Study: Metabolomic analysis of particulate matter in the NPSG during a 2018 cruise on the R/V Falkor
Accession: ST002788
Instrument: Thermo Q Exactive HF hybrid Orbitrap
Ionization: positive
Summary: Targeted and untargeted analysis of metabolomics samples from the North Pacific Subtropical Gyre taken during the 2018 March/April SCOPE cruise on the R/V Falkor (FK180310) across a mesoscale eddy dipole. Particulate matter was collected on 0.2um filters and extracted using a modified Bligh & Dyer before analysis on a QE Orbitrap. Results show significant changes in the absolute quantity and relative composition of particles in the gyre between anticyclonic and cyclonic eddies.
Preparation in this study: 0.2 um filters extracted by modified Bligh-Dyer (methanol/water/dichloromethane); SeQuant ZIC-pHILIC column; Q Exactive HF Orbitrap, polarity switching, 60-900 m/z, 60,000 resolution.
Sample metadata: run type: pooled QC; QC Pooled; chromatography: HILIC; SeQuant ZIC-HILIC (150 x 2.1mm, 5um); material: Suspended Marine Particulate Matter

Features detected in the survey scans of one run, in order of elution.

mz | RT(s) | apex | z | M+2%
182.118 | 323 | 6.4e4 | - | -
240.123 | 323 | 6.0e4 | - | -
358.222 | 323 | 5.9e4 | - | -
119.069 | 323 | 5.9e4 | - | -
260.186 | 323 | 5.6e4 | - | -
241.144 | 323 | 2.3e5 | - | -
182.067 | 323 | 1.6e5 | - | -
228.092 | 323 | 1.4e5 | - | -
318.155 | 323 | 8.9e4 | - | -
137.133 | 323 | 7.9e4 | - | -
130.050 | 323 | 7.8e4 | - | -
494.296 | 323 | 6.8e4 | - | -
420.223 | 323 | 6.1e4 | - | -
84.081 | 323 | 5.7e4 | - | -
283.154 | 324 | 1.6e5 | - | -
199.133 | 324 | 1.0e5 | - | -
256.080 | 324 | 1.0e5 | - | -
240.142 | 324 | 6.5e4 | - | -
106.087 | 325 | 2.7e5 | - | -
93.041 | 325 | 6.4e4 | - | -
363.221 | 325 | 6.0e4 | - | -
313.144 | 325 | 5.9e4 | - | -
236.149 | 326 | 7.7e4 | - | -
96.089 | 326 | 7.4e4 | - | -
281.175 | 326 | 6.7e4 | - | -
172.133 | 326 | 6.0e4 | - | -
294.952 | 326 | 5.8e4 | - | -
320.171 | 327 | 1.8e5 | - | -
436.255 | 327 | 1.5e5 | - | -
434.275 | 327 | 1.0e5 | - | -
295.190 | 327 | 9.7e4 | - | -
198.113 | 327 | 6.0e4 | - | -
399.200 | 327 | 5.9e4 | - | -
149.060 | 327 | 5.8e4 | - | -
114.055 | 327 | 5.7e4 | - | -
339.180 | 327 | 5.5e4 | - | -
315.180 | 328 | 1.1e5 | - | -
343.174 | 328 | 1.0e5 | - | -
119.992 | 328 | 8.9e4 | - | -
272.186 | 328 | 8.1e4 | - | -
141.054 | 328 | 7.8e4 | - | -
159.117 | 328 | 7.6e4 | - | -
317.160 | 328 | 7.5e4 | - | -
101.108 | 328 | 6.7e4 | - | -
167.118 | 328 | 6.3e4 | - | -
222.149 | 328 | 6.3e4 | - | -
292.139 | 329 | 1.0e5 | - | -
297.132 | 329 | 7.5e4 | - | -
406.207 | 329 | 6.7e4 | - | -
366.249 | 329 | 6.5e4 | - | -
276.144 | 330 | 2.6e5 | - | -
269.175 | 330 | 1.3e5 | - | -
239.164 | 330 | 1.0e5 | - | -
292.212 | 330 | 7.5e4 | - | -
295.154 | 330 | 7.4e4 | - | -
268.155 | 330 | 6.7e4 | - | -
387.200 | 330 | 6.3e4 | - | -
95.025 | 331 | 1.8e5 | - | -
302.160 | 331 | 1.3e5 | - | -
227.212 | 331 | 1.0e5 | - | -
154.123 | 331 | 9.6e4 | - | -
70.066 | 331 | 8.1e4 | - | -
244.191 | 331 | 8.0e4 | - | -
271.190 | 331 | 7.8e4 | - | -
161.133 | 331 | 7.1e4 | - | -
274.274 | 332 | 9.4e4 | - | -
186.944 | 332 | 5.4e4 | - | -
72.081 | 333 | 2.0e5 | - | -
376.197 | 333 | 1.2e5 | - | -
185.154 | 333 | 8.2e4 | - | -
96.089 | 333 | 7.4e4 | - | -
122.072 | 333 | 6.9e4 | - | -
140.107 | 333 | 6.2e4 | - | -
448.254 | 333 | 8.2e4 | - | -
281.138 | 333 | 7.9e4 | - | -
325.164 | 333 | 7.6e4 | - | -
212.136 | 333 | 5.8e4 | - | -
107.050 | 334 | 5.8e4 | - | -
165.128 | 335 | 1.1e5 | - | -
394.207 | 335 | 8.0e4 | - | -
183.077 | 335 | 6.3e4 | - | -
385.184 | 335 | 6.1e4 | - | -
234.134 | 336 | 2.6e5 | - | -
239.128 | 336 | 2.0e5 | - | -
250.129 | 336 | 1.8e5 | - | -
110.060 | 336 | 1.8e5 | - | -
408.223 | 336 | 1.6e5 | - | -
63.064 | 336 | 1.6e5 | - | -
273.133 | 336 | 1.5e5 | - | -
329.158 | 336 | 1.4e5 | - | -
424.254 | 336 | 1.3e5 | - | -
275.149 | 336 | 1.2e5 | - | -
396.223 | 336 | 1.0e5 | - | -
354.212 | 336 | 9.3e4 | - | -
140.079 | 336 | 8.6e4 | - | -
192.102 | 336 | 8.3e4 | - | -
392.264 | 336 | 8.0e4 | - | -
289.165 | 336 | 7.6e4 | - | -
402.249 | 336 | 7.1e4 | - | -
476.286 | 336 | 7.0e4 | - | -
313.044 | 336 | 6.8e4 | - | -
219.138 | 336 | 6.2e4 | - | -
243.159 | 336 | 6.2e4 | - | -
229.144 | 337 | 2.4e5 | - | -
87.094 | 337 | 2.3e5 | - | -
246.170 | 337 | 2.2e5 | - | -
368.228 | 337 | 2.2e5 | - | -
86.097 | 337 | 2.0e5 | - | -
255.123 | 337 | 1.8e5 | - | -
352.197 | 337 | 1.7e5 | - | -
306.155 | 337 | 1.2e5 | - | -
360.201 | 337 | 1.2e5 | - | -
91.030 | 337 | 1.2e5 | - | -
341.158 | 337 | 1.0e5 | - | -
223.096 | 337 | 7.9e4 | - | -
240.123 | 337 | 6.7e4 | - | -
88.040 | 337 | 5.2e4 | - | -
257.138 | 338 | 1.9e5 | - | -
271.154 | 338 | 1.8e5 | - | -
237.149 | 338 | 1.7e5 | - | -
374.217 | 338 | 1.3e5 | - | -
434.239 | 338 | 1.1e5 | - | -
112.084 | 338 | 1.1e5 | - | -
411.989 | 338 | 1.0e5 | - | -
404.228 | 338 | 9.8e4 | - | -
466.265 | 338 | 9.6e4 | - | -
354.051 | 338 | 7.5e4 | - | -
339.180 | 338 | 7.0e4 | - | -
153.102 | 338 | 6.6e4 | - | -
313.000 | 338 | 6.0e4 | - | -
124.084 | 339 | 2.7e5 | - | -
364.197 | 339 | 1.5e5 | - | -
311.185 | 339 | 1.1e5 | - | -
272.149 | 339 | 1.1e5 | - | -
242.150 | 339 | 1.0e5 | - | -
147.117 | 339 | 9.9e4 | - | -
231.116 | 339 | 8.5e4 | - | -
464.286 | 339 | 8.3e4 | - | -
281.175 | 339 | 7.9e4 | - | -
120.973 | 339 | 7.7e4 | - | -
136.076 | 339 | 7.1e4 | - | -
199.169 | 339 | 6.9e4 | - | -
259.154 | 339 | 6.1e4 | - | -
288.181 | 340 | 2.3e5 | - | -
117.756 | 340 | 2.1e5 | - | -
118.419 | 340 | 2.0e5 | - | -
410.239 | 340 | 1.4e5 | - | -
197.154 | 340 | 1.3e5 | - | -
136.112 | 340 | 1.2e5 | - | -
117.992 | 340 | 1.2e5 | - | -
183.138 | 340 | 1.1e5 | - | -
357.191 | 340 | 1.0e5 | - | -
452.249 | 340 | 9.6e4 | - | -
214.108 | 340 | 8.5e4 | - | -
299.185 | 340 | 7.9e4 | - | -
366.249 | 340 | 7.9e4 | - | -
101.080 | 340 | 7.5e4 | - | -
311.148 | 340 | 7.4e4 | - | -
256.155 | 340 | 6.9e4 | - | -
336.166 | 340 | 6.2e4 | - | -
127.112 | 340 | 5.8e4 | - | -
152.057 | 341 | 1.7e5 | - | -
266.223 | 341 | 9.7e4 | - | -
432.259 | 341 | 8.9e4 | - | -
106.066 | 341 | 8.2e4 | - | -
125.045 | 341 | 6.6e4 | - | -
343.212 | 341 | 6.3e4 | - | -
335.190 | 342 | 9.4e4 | - | -
227.288 | 342 | 7.8e4 | - | -
413.988 | 342 | 6.1e4 | - | -
310.311 | 342 | 5.6e4 | - | -
235.165 | 343 | 1.3e5 | - | -
390.212 | 343 | 1.3e5 | - | -
327.180 | 343 | 1.2e5 | - | -
310.186 | 343 | 1.2e5 | - | -
167.143 | 343 | 1.1e5 | - | -
273.170 | 343 | 9.3e4 | - | -
140.068 | 343 | 9.0e4 | - | -
175.112 | 343 | 8.9e4 | - | -
379.215 | 343 | 8.2e4 | - | -
237.911 | 343 | 8.1e4 | - | -
87.092 | 343 | 7.8e4 | - | -
173.117 | 343 | 7.6e4 | - | -
139.123 | 343 | 7.1e4 | - | -
158.101 | 343 | 5.9e4 | - | -
399.200 | 343 | 5.9e4 | - | -
181.170 | 344 | 1.8e5 | - | -
382.244 | 344 | 1.8e5 | - | -
299.149 | 344 | 1.3e5 | - | -
177.091 | 344 | 1.0e5 | - | -
274.201 | 344 | 9.3e4 | - | -
338.181 | 344 | 8.8e4 | - | -
331.175 | 344 | 8.8e4 | - | -
434.275 | 344 | 8.0e4 | - | -
225.021 | 344 | 8.0e4 | - | -
454.265 | 344 | 7.9e4 | - | -
122.071 | 344 | 7.5e4 | - | -
244.118 | 344 | 7.0e4 | - | -
147.080 | 344 | 7.0e4 | - | -
322.223 | 344 | 6.4e4 | - | -
420.223 | 344 | 6.2e4 | - | -
62.982 | 344 | 5.7e4 | - | -
107.086 | 344 | 2.7e5 | - | -
193.123 | 344 | 2.6e5 | - | -
123.103 | 344 | 2.0e5 | - | -
267.159 | 344 | 1.8e5 | - | -
350.181 | 344 | 1.6e5 | - | -
341.196 | 344 | 1.2e5 | - | -
196.133 | 344 | 1.1e5 | - | -
340.197 | 344 | 9.3e4 | - | -
152.082 | 344 | 8.3e4 | - | -
139.087 | 344 | 8.1e4 | - | -
96.081 | 344 | 7.9e4 | - | -
281.138 | 344 | 6.2e4 | - | -
289.165 | 344 | 6.0e4 | - | -
260.186 | 344 | 5.7e4 | - | -
276.196 | 345 | 2.6e5 | - | -
118.154 | 345 | 1.1e5 | - | -
247.167 | 345 | 7.1e4 | - | -
278.196 | 345 | 6.1e4 | - | -
230.175 | 345 | 5.8e4 | - | -
285.170 | 346 | 1.6e5 | - | -
126.105 | 346 | 1.3e5 | - | -
251.164 | 346 | 9.0e4 | - | -
117.993 | 346 | 8.7e4 | - | -
344.207 | 346 | 8.2e4 | - | -
153.102 | 346 | 5.9e4 | - | -
362.181 | 347 | 6.8e4 | - | -
492.281 | 347 | 4.7e4 | - | -
366.213 | 348 | 1.8e5 | - | -
269.088 | 348 | 1.4e5 | - | -
198.113 | 348 | 7.2e4 | - | -
232.191 | 348 | 6.9e4 | - | -
288.217 | 348 | 5.6e4 | - | -
291.070 | 349 | 1.8e5 | - | -
422.239 | 349 | 1.2e5 | - | -
147.984 | 349 | 8.6e4 | - | -
209.043 | 349 | 7.6e4 | - | -
159.117 | 349 | 7.4e4 | - | -
494.296 | 349 | 7.4e4 | - | -
240.123 | 349 | 6.6e4 | - | -
101.080 | 349 | 6.2e4 | - | -
288.144 | 349 | 6.0e4 | - | -
339.180 | 349 | 5.9e4 | - | -
164.057 | 350 | 1.8e5 | - | -
107.072 | 350 | 9.0e4 | - | -
137.060 | 350 | 7.6e4 | - | -
102.055 | 350 | 7.0e4 | - | -
101.108 | 350 | 6.0e4 | - | -
87.094 | 351 | 1.0e5 | - | -
101.071 | 351 | 7.9e4 | - | -
192.102 | 351 | 6.5e4 | - | -
180.045 | 352 | 4.6e4 | - | -
113.108 | 354 | 1.3e5 | - | -
150.059 | 354 | 1.1e5 | - | -
259.118 | 354 | 8.8e4 | - | -
327.142 | 354 | 8.1e4 | - | -
122.105 | 354 | 6.6e4 | - | -
222.134 | 355 | 1.3e5 | - | -
300.181 | 355 | 8.2e4 | - | -
310.311 | 355 | 6.1e4 | - | -
85.029 | 355 | 5.8e4 | - | -
243.159 | 355 | 6.1e4 | - | -
237.160 | 355 | 4.8e4 | - | -
141.031 | 357 | 2.2e5 | - | -
118.123 | 357 | 1.9e5 | - | -
297.132 | 357 | 6.9e4 | - | -
369.189 | 357 | 6.1e4 | - | -
369.228 | 357 | 5.8e4 | - | -
83.050 | 357 | 7.8e4 | - | -
273.170 | 357 | 6.8e4 | - | -
193.086 | 357 | 4.9e4 | - | -
319.195 | 358 | 7.8e4 | - | -
329.196 | 358 | 7.0e4 | - | -
494.296 | 358 | 6.4e4 | - | -
432.259 | 359 | 6.3e4 | - | -
107.050 | 359 | 5.4e4 | - | -
313.164 | 360 | 1.1e5 | - | -
93.138 | 361 | 8.6e4 | - | -
138.137 | 361 | 8.0e4 | - | -
184.097 | 361 | 6.5e4 | - | -
268.155 | 361 | 6.0e4 | - | -
388.233 | 361 | 5.5e4 | - | -
139.143 | 362 | 2.7e5 | - | -
100.113 | 362 | 6.8e4 | - | -
151.148 | 363 | 1.0e5 | - | -
141.054 | 363 | 7.5e4 | - | -
313.000 | 363 | 6.2e4 | - | -
281.138 | 363 | 5.6e4 | - | -
343.212 | 363 | 5.2e4 | - | -
278.212 | 363 | 5.0e4 | - | -
117.103 | 363 | 4.7e4 | - | -
434.275 | 364 | 6.5e4 | - | -
137.133 | 364 | 5.7e4 | - | -
188.071 | 366 | 1.2e5 | - | -
205.097 | 366 | 1.2e5 | - | -
191.089 | 366 | 8.4e4 | - | -
200.128 | 366 | 5.9e4 | - | -
188.092 | 366 | 5.6e4 | - | -
366.249 | 366 | 5.2e4 | - | -
133.101 | 367 | 1.1e5 | - | -
161.100 | 367 | 1.0e5 | - | -
149.133 | 367 | 7.4e4 | - | -
147.081 | 367 | 7.0e4 | - | -
218.103 | 367 | 7.0e4 | - | -
172.133 | 367 | 6.4e4 | - | -
344.207 | 367 | 6.0e4 | - | -
208.116 | 368 | 8.2e4 | - | -
223.097 | 368 | 6.7e4 | - | -
96.089 | 368 | 6.7e4 | - | -
71.050 | 368 | 5.9e4 | - | -
235.133 | 368 | 5.2e4 | - | -
292.212 | 368 | 4.9e4 | - | -
310.311 | 368 | 4.8e4 | - | -
205.090 | 368 | 9.2e4 | - | -
185.154 | 368 | 7.4e4 | - | -
354.213 | 368 | 6.7e4 | - | -
149.060 | 368 | 6.5e4 | - | -
406.207 | 368 | 6.1e4 | - | -
126.092 | 368 | 6.1e4 | - | -
101.071 | 368 | 5.6e4 | - | -
336.165 | 368 | 5.3e4 | - | -
140.082 | 369 | 6.9e4 | - | -
244.191 | 369 | 6.6e4 | - | -
318.228 | 369 | 5.7e4 | - | -
288.144 | 369 | 5.2e4 | - | -
197.081 | 370 | 4.8e4 | - | -
176.092 | 371 | 1.7e5 | - | -
289.165 | 371 | 6.3e4 | - | -
87.056 | 371 | 5.8e4 | - | -
85.029 | 372 | 5.0e4 | - | -
161.133 | 373 | 7.0e4 | - | -
212.136 | 373 | 5.4e4 | - | -
315.143 | 374 | 5.2e4 | - | -
251.985 | 375 | 5.8e4 | - | -
322.223 | 375 | 4.7e4 | - | -
122.105 | 376 | 6.0e4 | - | -
71.050 | 376 | 5.4e4 | - | -
127.050 | 377 | 9.6e4 | - | -
303.155 | 377 | 6.9e4 | - | -
323.187 | 377 | 4.7e4 | - | -
176.128 | 378 | 2.3e5 | - | -
127.112 | 378 | 7.9e4 | - | -
231.116 | 378 | 6.2e4 | - | -
336.326 | 378 | 5.7e4 | - | -
466.265 | 378 | 5.5e4 | - | -
84.045 | 378 | 5.1e4 | - | -
163.033 | 378 | 4.7e4 | - | -
420.223 | 379 | 5.1e4 | - | -
110.069 | 379 | 4.9e4 | - | -
83.086 | 380 | 6.0e4 | - | -
232.191 | 380 | 5.6e4 | - | -
200.128 | 380 | 4.6e4 | - | -
225.079 | 382 | 2.0e5 | - | -
141.054 | 382 | 7.4e4 | - | -
205.122 | 382 | 5.9e4 | - | -
122.071 | 382 | 5.7e4 | - | -
159.117 | 383 | 5.5e4 | - | -
192.102 | 384 | 6.5e4 | - | -
432.259 | 384 | 5.4e4 | - | -
262.129 | 384 | 5.0e4 | - | -
117.103 | 384 | 5.0e4 | - | -
165.051 | 384 | 4.7e4 | - | -
151.035 | 385 | 9.4e4 | - | -
139.123 | 385 | 5.9e4 | - | -
344.207 | 385 | 5.8e4 | - | -
341.158 | 385 | 5.4e4 | - | -
297.132 | 385 | 5.4e4 | - | -
188.038 | 385 | 4.9e4 | - | -
201.025 | 386 | 9.2e4 | - | -
167.118 | 386 | 4.7e4 | - | -
101.026 | 386 | 4.5e4 | - | -
200.092 | 386 | 4.4e4 | - | -
227.092 | 387 | 7.5e4 | - | -
336.166 | 387 | 5.6e4 | - | -
107.050 | 387 | 5.0e4 | - | -
244.093 | 388 | 1.5e5 | - | -
121.966 | 388 | 5.7e4 | - | -
288.144 | 388 | 5.3e4 | - | -
88.051 | 388 | 5.2e4 | - | -
240.142 | 388 | 5.1e4 | - | -
257.102 | 388 | 4.7e4 | - | -
176.111 | 388 | 6.6e4 | - | -
126.092 | 388 | 4.2e4 | - | -
139.123 | 392 | 5.5e4 | - | -
452.249 | 392 | 5.4e4 | - | -
113.071 | 393 | 5.2e4 | - | -
144.085 | 394 | 6.2e4 | - | -
388.233 | 394 | 5.6e4 | - | -
336.326 | 394 | 5.4e4 | - | -
64.017 | 394 | 5.0e4 | - | -
422.275 | 394 | 4.7e4 | - | -
154.051 | 395 | 7.2e4 | - | -
119.069 | 395 | 6.4e4 | - | -
142.086 | 395 | 5.8e4 | - | -
105.954 | 395 | 4.8e4 | - | -
220.155 | 395 | 4.5e4 | - | -
220.118 | 396 | 9.1e4 | - | -
222.149 | 396 | 6.6e4 | - | -
103.087 | 396 | 6.3e4 | - | -
